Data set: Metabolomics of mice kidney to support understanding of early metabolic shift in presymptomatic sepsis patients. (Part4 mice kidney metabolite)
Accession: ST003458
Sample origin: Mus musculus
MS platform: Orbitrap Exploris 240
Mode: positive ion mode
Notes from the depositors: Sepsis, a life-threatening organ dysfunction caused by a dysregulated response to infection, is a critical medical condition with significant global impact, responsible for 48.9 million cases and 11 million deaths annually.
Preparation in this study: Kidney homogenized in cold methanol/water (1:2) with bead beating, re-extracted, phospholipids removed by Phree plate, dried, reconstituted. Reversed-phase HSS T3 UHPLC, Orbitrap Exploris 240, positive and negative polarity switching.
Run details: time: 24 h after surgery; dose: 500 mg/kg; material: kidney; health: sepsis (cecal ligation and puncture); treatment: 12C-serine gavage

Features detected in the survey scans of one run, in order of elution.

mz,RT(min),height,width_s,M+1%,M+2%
118.123,1.92,7.9e5,3,-,-
176.103,1.93,1.0e6,3,6,-
216.098,1.93,3.0e5,3,11,-
84.044,1.94,1.2e6,4,5,-
145.050,1.94,6.7e5,5,7,-
174.149,1.94,5.6e5,3,7,-
289.187,1.94,4.7e5,3,12,-
75.026,1.94,2.7e5,3,-,-
173.092,1.95,5.1e5,4,7,-
76.039,1.95,5.1e5,3,-,-
226.038,1.95,5.1e5,4,-,-
208.027,1.95,3.0e5,4,-,-
212.113,1.96,1.2e6,4,7,-
246.181,1.96,8.1e5,3,12,-
130.123,1.98,1.4e6,3,7,-
217.068,1.98,1.1e6,4,8,-
276.167,1.98,7.6e5,3,10,-
272.172,2.00,4.6e5,3,-,-
146.027,2.00,3.8e5,4,-,-
259.092,2.01,2.2e6,4,11,-
130.086,2.01,6.0e5,4,7,-
129.102,2.01,4.7e5,4,7,-
212.103,2.01,4.1e5,4,8,-
127.050,2.01,3.2e5,4,-,-
360.142,2.02,5.3e5,4,11,-
231.170,2.02,4.4e5,4,10,-
418.157,2.05,6.0e5,19,17,3
189.087,2.06,2.7e5,4,-,-
162.076,2.07,2.3e6,4,7,-
144.065,2.07,1.4e6,4,6,-
262.176,2.07,3.1e5,3,12,-
232.166,2.09,1.2e6,4,10,-
189.073,2.09,3.7e5,5,7,-
190.964,2.10,9.5e5,4,3,5
210.089,2.10,2.6e5,4,-,-
233.113,2.11,1.2e6,4,9,2
89.964,2.11,5.5e5,16,-,-
264.101,2.12,2.6e5,4,5,-
117.959,2.13,1.3e6,27,-,-
302.124,2.13,2.6e5,4,13,-
146.118,2.15,5.2e5,4,6,-
212.059,2.15,3.2e5,4,8,4
101.060,2.16,1.4e6,4,5,-
88.076,2.16,2.6e5,165,-,-
189.123,2.17,6.9e5,4,8,-
230.113,2.17,2.7e5,4,10,-
141.959,2.23,2.6e5,7,-,-
457.169,2.26,5.2e5,6,21,9
256.082,2.26,3.7e5,4,11,-
311.127,2.28,1.4e6,5,12,3
158.118,2.29,4.1e5,4,10,-
204.087,2.32,3.5e5,4,8,-
80.049,2.33,3.8e5,8,-,-
353.029,2.34,5.7e5,3,11,19
249.983,2.34,4.4e5,4,6,8
102.055,2.34,3.5e5,4,5,-
162.112,2.36,1.1e6,4,7,-
274.187,2.42,1.5e6,4,10,-
117.959,2.44,1.4e6,9,-,-
250.128,2.44,5.1e5,7,12,-
69.045,2.44,4.7e5,18,-,-
141.066,2.48,1.3e6,4,6,-
145.049,2.48,2.5e5,4,6,-
90.055,2.48,2.5e5,3,-,-
161.092,2.49,1.3e6,4,7,-
260.197,2.49,6.6e5,4,13,-
113.034,2.50,6.1e5,3,4,-
276.101,2.53,4.5e5,5,11,5
130.123,2.56,3.3e5,5,7,-
276.167,2.56,2.8e5,5,11,-
117.959,2.57,1.3e6,6,-,-
84.044,2.61,9.6e5,3,7,-
191.103,2.61,7.8e5,4,7,-
200.103,2.61,5.6e5,4,9,2
201.087,2.61,4.8e5,4,9,-
120.065,2.61,3.7e5,4,4,-
218.114,2.62,6.3e5,5,8,-
84.044,2.63,1.4e6,4,5,-
150.077,2.64,7.3e5,4,7,-
304.150,2.64,3.0e5,5,14,-
245.077,2.66,6.3e5,4,11,-
267.059,2.66,4.8e5,4,9,-
209.056,2.66,3.4e5,4,11,-
86.096,2.67,2.8e5,6,4,-
154.097,2.68,2.0e6,4,8,-
306.159,2.68,5.9e5,6,10,5
200.128,2.70,4.5e5,5,10,-
69.045,2.72,4.4e5,92,-,-
229.155,2.74,1.5e6,5,12,-
269.161,2.79,9.1e5,4,14,-
176.055,2.79,4.9e5,4,6,-
158.045,2.79,4.9e5,4,6,-
309.138,2.81,8.5e5,5,15,5
188.074,2.81,4.8e5,5,7,5
80.049,2.83,4.1e5,24,-,-
146.092,2.84,7.7e5,4,5,-
115.039,2.85,7.1e5,4,6,-
150.076,2.86,2.0e6,5,5,1
85.028,2.86,5.7e5,5,5,-
73.028,2.86,3.9e5,5,-,-
182.102,2.86,3.3e5,5,7,-
117.959,2.88,1.4e6,8,-,-
115.039,2.89,6.7e5,5,7,-
116.107,2.91,2.7e5,5,7,-
117.959,2.99,1.3e6,7,-,-
166.086,3.02,5.9e5,5,-,-
247.129,3.05,1.5e6,5,11,1
117.959,3.05,1.4e6,7,1,-
72.081,3.09,4.1e5,5,4,-
165.102,3.10,3.3e5,6,10,-
204.087,3.11,6.7e5,5,8,-
186.076,3.11,2.7e5,5,9,-
212.113,3.18,7.5e5,5,8,-
163.060,3.18,5.3e5,5,7,-
217.068,3.18,4.5e5,5,7,-
76.039,3.19,1.9e6,6,2,-
144.065,3.19,1.2e6,4,6,-
184.058,3.19,1.0e6,5,7,-
306.159,3.28,7.4e5,6,10,5
203.139,3.31,8.8e5,5,9,-
191.103,3.31,4.7e5,5,9,-
117.959,3.35,1.4e6,6,-,-
112.050,3.35,5.6e5,4,4,-
278.117,3.35,3.4e5,5,8,4
244.093,3.36,3.2e5,5,10,-
251.106,3.38,4.9e5,5,8,4
117.959,3.39,1.4e6,6,-,-
135.969,3.44,4.1e5,95,-,-
117.959,3.50,1.4e6,4,-,-
246.145,3.50,5.2e5,5,10,-
175.108,3.56,5.3e5,4,8,-
107.070,3.58,3.4e5,5,4,-
145.133,3.63,4.9e5,3,-,-
264.873,3.69,2.5e5,80,-,-
136.062,3.70,1.6e6,6,6,-
80.049,3.73,4.8e5,58,-,-
117.959,3.74,1.4e6,13,-,-
86.096,3.79,1.3e6,2,-,-
246.145,3.79,1.2e6,6,12,1
116.107,3.83,6.5e5,4,-,-
351.159,3.83,4.0e5,6,15,5
87.100,3.84,5.2e5,3,-,-
232.027,3.84,4.5e5,5,8,8
69.070,3.86,3.4e5,6,6,-
116.107,3.87,6.2e5,5,7,-
247.140,3.87,2.8e5,5,11,-
218.139,3.91,1.0e6,6,10,-
80.049,3.91,4.5e5,13,-,-
89.964,3.96,7.4e5,112,3,-
96.159,3.97,6.4e5,4,-,-
117.959,3.98,1.4e6,14,-,-
242.089,4.03,5.6e5,6,10,11
73.969,4.03,3.0e5,159,-,-
189.123,4.04,1.1e6,4,9,-
95.153,4.05,1.3e6,5,4,2
191.103,4.05,3.2e5,4,8,-
140.152,4.07,3.1e5,5,-,-
118.086,4.08,1.2e6,9,-,-
69.045,4.08,4.7e5,6,-,-
260.172,4.09,1.5e6,5,11,-
150.055,4.10,1.5e6,4,9,-
89.964,4.11,6.1e5,11,-,-
168.065,4.13,1.5e6,6,9,-
69.045,4.13,5.3e5,6,-,-
117.959,4.16,1.3e6,10,-,-
87.100,4.20,1.3e6,5,2,-
232.027,4.20,1.2e6,6,8,9
448.210,4.20,6.9e5,5,24,6
317.116,4.20,6.8e5,5,12,18
447.202,4.20,6.0e5,5,-,-
345.225,4.20,5.7e5,4,14,-
363.121,4.20,3.9e5,5,17,-
763.312,4.20,3.5e5,5,66,27
502.130,4.20,3.2e5,5,51,-
133.105,4.21,2.2e6,5,3,-
578.297,4.21,4.3e5,5,27,-
317.182,4.21,2.6e5,5,15,-
222.112,4.23,2.2e6,5,13,-
221.095,4.23,5.3e5,4,8,-
237.090,4.23,2.5e5,5,-,-
190.119,4.24,6.1e5,4,8,-
246.079,4.24,5.3e5,3,-,-
89.964,4.25,3.9e5,8,-,-
219.134,4.26,1.8e6,3,11,-
268.140,4.26,9.5e5,4,10,-
74.096,4.26,3.5e5,20,-,-
117.959,4.29,1.2e6,6,-,-
138.043,4.29,1.0e6,5,5,-
90.055,4.29,5.4e5,5,-,-
236.971,4.29,4.4e5,3,-,-
132.065,4.29,2.6e5,4,-,-
373.009,4.29,2.5e5,3,-,-
86.097,4.30,1.4e6,5,-,-
175.002,4.30,8.2e5,4,-,-
208.640,4.30,4.7e5,3,-,-
522.328,4.30,3.0e5,3,-,-
232.129,4.31,1.6e6,3,10,-
69.045,4.31,4.6e5,7,-,-
86.096,4.32,1.0e6,6,-,-
351.159,4.32,6.4e5,3,14,-
382.718,4.32,3.0e5,3,49,-
335.006,4.33,4.4e5,4,-,-
181.026,4.34,2.8e5,3,-,-
345.250,4.37,2.6e5,3,-,-
167.091,4.38,5.3e5,8,6,-
152.107,4.38,4.9e5,7,11,-
146.118,4.38,4.0e5,10,9,-
89.964,4.38,3.7e5,43,-,-
139.050,4.38,3.4e5,3,-,-
112.051,4.39,1.9e6,4,-,-
262.129,4.39,7.7e5,3,-,-
202.071,4.39,6.7e5,3,-,-
208.072,4.39,3.2e5,2,-,-
184.061,4.39,3.2e5,3,-,-
264.101,4.40,1.6e6,3,11,-
86.096,4.40,1.6e6,3,-,-
403.230,4.40,1.5e6,3,-,-
246.145,4.40,1.3e6,3,10,-
230.102,4.40,9.2e5,3,-,-
189.073,4.40,7.4e5,8,7,-
162.058,4.40,5.5e5,3,-,-
317.218,4.40,4.5e5,3,-,-
228.134,4.40,4.5e5,3,12,-
229.118,4.40,4.0e5,3,-,-
123.044,4.41,1.2e6,3,-,-
147.044,4.41,9.1e5,3,8,-
318.120,4.41,8.8e5,3,15,-
282.006,4.41,5.5e5,3,-,-
217.118,4.41,4.8e5,4,8,-
269.113,4.41,4.7e5,3,-,-
204.063,4.41,4.5e5,3,-,-
404.250,4.41,2.9e5,4,-,-
201.123,4.41,2.6e5,3,-,-
289.151,4.43,4.6e5,4,-,-
319.161,4.43,3.4e5,3,-,-
292.651,4.43,3.2e5,3,-,-
205.118,4.44,8.9e5,3,10,-
187.108,4.44,5.7e5,3,-,-
279.677,4.44,3.4e5,2,23,-
372.213,4.44,2.8e5,3,-,-
207.080,4.45,7.0e5,3,-,-
233.113,4.45,3.9e5,4,-,-
241.155,4.46,4.7e5,32,-,-
104.053,4.46,4.4e5,4,-,-
328.169,4.46,2.9e5,2,-,-
221.095,4.47,2.0e6,3,8,4
310.176,4.47,1.1e6,4,15,-
508.796,4.47,8.5e5,3,50,-
290.182,4.47,4.4e5,2,-,-
204.087,4.49,1.1e6,3,-,-
236.113,4.49,7.7e5,3,-,-
304.139,4.49,6.2e5,3,-,-
69.045,4.49,4.9e5,5,5,-
186.076,4.49,4.3e5,3,-,-
318.177,4.50,3.4e5,4,11,-
260.197,4.50,3.3e5,3,-,-
74.060,4.50,3.2e5,16,-,-
420.197,4.51,5.9e5,2,-,-
356.193,4.51,3.6e5,3,-,-
208.064,4.51,3.3e5,3,-,-
295.129,4.51,2.7e5,3,-,-
279.101,4.52,3.0e5,3,-,-
371.113,4.53,1.7e6,3,14,-
150.077,4.53,1.5e6,3,-,-
326.183,4.53,4.2e5,3,21,-
343.725,4.54,3.8e5,2,-,-
188.092,4.54,3.2e5,4,-,-
206.102,4.54,2.8e5,3,-,-
73.969,4.54,2.7e5,21,-,-
384.552,4.55,2.0e6,2,61,-
431.261,4.55,1.9e6,3,19,-
187.108,4.55,1.7e6,3,-,-
247.129,4.55,1.6e6,3,-,-
381.159,4.55,9.3e5,3,19,-
576.324,4.55,5.4e5,2,51,-
213.123,4.57,2.1e6,18,11,-
631.123,4.57,1.5e6,3,-,-
276.101,4.57,1.3e6,4,10,-
175.023,4.57,5.8e5,3,-,-
252.965,4.57,3.3e5,3,-,-
154.025,4.57,2.8e5,3,-,-
210.113,4.57,2.5e5,9,-,-
272.682,4.58,2.5e5,3,-,-
383.229,4.59,1.3e6,3,-,-
254.489,4.59,9.3e5,3,35,-
310.140,4.59,7.7e5,3,-,-
104.071,4.60,1.7e6,3,-,-
344.147,4.60,1.4e6,3,13,-
283.129,4.60,7.5e5,2,-,-
262.140,4.60,6.3e5,5,10,-
229.118,4.60,5.9e5,3,-,-
266.139,4.60,4.5e5,3,-,-
277.158,4.60,3.5e5,3,-,-
197.090,4.60,3.4e5,3,-,-
306.155,4.61,2.0e6,3,13,-
511.129,4.61,1.3e6,3,20,-
468.220,4.61,5.6e5,3,-,-
292.176,4.61,4.6e5,3,-,-
283.033,4.61,4.3e5,3,-,-
345.002,4.61,3.1e5,3,-,-
275.160,4.61,3.1e5,4,-,-
388.256,4.61,2.8e5,3,-,-
255.132,4.61,2.7e5,3,-,-
133.050,4.61,2.6e5,3,-,-
350.181,4.62,1.4e6,3,15,-
217.118,4.62,6.2e5,3,-,-
422.256,4.62,5.9e5,3,43,-
150.058,4.62,5.8e5,3,10,-
464.801,4.62,5.1e5,2,45,-
243.077,4.62,2.5e5,3,-,-
407.177,4.63,5.7e5,3,-,-
222.656,4.63,3.6e5,3,-,-
90.055,4.63,2.5e5,3,-,-
215.103,4.64,7.8e5,4,9,-
331.234,4.64,5.6e5,3,-,-
267.145,4.64,2.6e5,3,-,-
232.129,4.66,1.1e6,3,10,-
278.117,4.66,1.0e6,3,11,-
214.119,4.66,8.2e5,3,-,-
235.119,4.66,5.0e5,3,-,-
259.104,4.66,4.4e5,3,-,-
287.669,4.66,4.2e5,3,-,-
74.096,4.66,2.8e5,10,-,-
112.050,4.67,1.0e6,3,-,-
373.256,4.67,9.0e5,3,-,-
86.060,4.67,8.6e5,3,-,-
196.181,4.67,4.7e5,3,-,-
312.701,4.67,3.6e5,2,-,-
388.256,4.67,3.2e5,3,-,-
230.186,4.68,5.6e5,3,-,-
383.138,4.68,4.9e5,3,-,-
282.142,4.68,4.4e5,3,-,-
158.081,4.68,3.4e5,3,-,-
145.134,4.68,3.2e5,3,-,-
586.849,4.68,2.9e5,3,58,-
354.202,4.69,1.0e6,3,-,-
332.193,4.69,2.9e5,3,-,-
235.129,4.69,2.7e5,3,-,-
359.204,4.70,6.2e5,3,-,-
258.156,4.70,5.2e5,3,-,-
144.066,4.70,2.9e5,3,-,-
117.959,4.71,9.0e5,5,-,-
303.166,4.71,4.4e5,4,-,-
124.052,4.72,1.7e6,3,7,-
80.049,4.72,1.1e6,4,-,-
307.025,4.72,6.2e5,3,-,-
345.028,4.72,4.7e5,3,-,-
222.980,4.72,3.6e5,3,-,-
347.028,4.72,3.4e5,3,-,-
79.042,4.72,3.1e5,3,-,-
357.250,4.72,2.7e5,3,-,-
309.023,4.72,2.6e5,3,-,-
185.042,4.74,1.5e6,3,-,-
185.165,4.74,1.4e6,4,13,-
365.174,4.74,1.4e6,3,18,-
225.084,4.74,4.8e5,3,-,-
90.055,4.74,3.4e5,3,-,-
85.028,4.74,3.4e5,5,-,-
114.055,4.74,2.9e5,4,-,-
160.108,4.74,2.5e5,3,-,-
374.240,4.75,2.2e6,3,18,-
251.106,4.75,9.8e5,3,-,-
258.174,4.75,9.2e5,3,18,-
384.188,4.75,2.8e5,3,-,-
416.262,4.75,2.7e5,5,-,-
86.096,4.76,1.0e6,3,-,-
271.140,4.76,6.3e5,3,-,-
269.161,4.76,5.1e5,3,-,-
156.065,4.76,4.0e5,3,-,-
255.132,4.76,3.7e5,3,-,-
318.166,4.76,3.3e5,4,-,-
260.106,4.76,2.7e5,3,-,-
267.134,4.77,2.2e6,3,12,-
500.319,4.77,2.2e6,3,56,-
200.103,4.77,7.0e5,3,-,-
344.091,4.77,4.6e5,2,-,-
375.188,4.77,3.6e5,4,14,-
218.139,4.78,1.0e6,4,11,-
162.022,4.78,5.7e5,3,-,-
377.197,4.78,5.3e5,3,-,-
286.187,4.78,4.4e5,3,-,-
300.084,4.78,3.6e5,2,-,-
373.219,4.78,2.7e5,3,-,-
240.036,4.78,2.5e5,3,-,-
303.145,4.79,1.5e6,4,17,-
233.113,4.79,1.4e6,4,9,-
264.144,4.79,7.5e5,4,12,6
427.230,4.79,4.0e5,3,-,-
301.187,4.79,2.8e5,3,-,-
269.150,4.79,2.7e5,3,-,-
112.050,4.80,2.0e6,3,-,-
388.173,4.80,1.6e6,3,-,-
339.059,4.80,1.4e6,3,-,-
322.080,4.80,1.1e6,3,-,-
359.240,4.80,8.2e5,3,-,-
176.092,4.80,6.9e5,3,-,-
276.155,4.80,4.9e5,3,-,-
488.265,4.80,4.7e5,3,56,-
158.081,4.80,4.5e5,3,-,-
232.154,4.80,3.9e5,3,-,-
